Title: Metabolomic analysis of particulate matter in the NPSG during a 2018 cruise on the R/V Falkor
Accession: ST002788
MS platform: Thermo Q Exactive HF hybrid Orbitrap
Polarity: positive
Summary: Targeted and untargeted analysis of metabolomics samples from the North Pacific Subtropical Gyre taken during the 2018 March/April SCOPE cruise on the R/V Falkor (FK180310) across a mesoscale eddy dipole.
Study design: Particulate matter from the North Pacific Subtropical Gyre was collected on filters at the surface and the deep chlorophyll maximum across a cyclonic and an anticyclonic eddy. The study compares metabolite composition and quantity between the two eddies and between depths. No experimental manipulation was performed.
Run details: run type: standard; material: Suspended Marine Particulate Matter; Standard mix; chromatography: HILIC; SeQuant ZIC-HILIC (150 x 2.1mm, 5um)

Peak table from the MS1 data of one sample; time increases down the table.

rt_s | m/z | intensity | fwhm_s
513 | 176.092 | 1.4e5 | 18
513 | 165.064 | 1.1e5 | 29
513 | 382.243 | 7.4e4 | 24
513 | 88.051 | 7.1e4 | 27
513 | 178.123 | 6.7e4 | 40
513 | 436.254 | 6.2e4 | 8
513 | 191.107 | 5.6e4 | 17
514 | 142.640 | 3.6e5 | 12
514 | 143.524 | 3.5e5 | 11
514 | 129.102 | 2.3e5 | 97
514 | 124.038 | 2.0e5 | 81
514 | 105.055 | 1.6e5 | 15
514 | 535.136 | 1.3e5 | 8
514 | 296.170 | 1.3e5 | 10
514 | 257.100 | 1.1e5 | 10
514 | 122.082 | 1.1e5 | 12
514 | 336.165 | 1.0e5 | 13
514 | 95.049 | 9.6e4 | 5
514 | 396.970 | 8.4e4 | 35
514 | 271.008 | 8.3e4 | 31
514 | 219.174 | 8.1e4 | 5
514 | 316.212 | 6.3e4 | 13
515 | 132.495 | 1.3e5 | 11
515 | 131.711 | 1.3e5 | 6
515 | 125.020 | 1.2e5 | 21
515 | 146.089 | 1.1e5 | 11
515 | 103.039 | 1.1e5 | 7
515 | 123.092 | 9.2e4 | 93
515 | 140.082 | 8.4e4 | 39
515 | 83.050 | 8.0e4 | 10
515 | 60.045 | 7.6e4 | 176
515 | 231.123 | 7.2e4 | 89
515 | 177.127 | 7.1e4 | 28
515 | 306.154 | 7.0e4 | 16
515 | 259.117 | 6.6e4 | 6
515 | 325.201 | 6.2e4 | 6
515 | 420.259 | 5.4e4 | 4
515 | 394.244 | 4.4e4 | 10
516 | 269.011 | 2.9e5 | 43
516 | 189.076 | 2.4e5 | 19
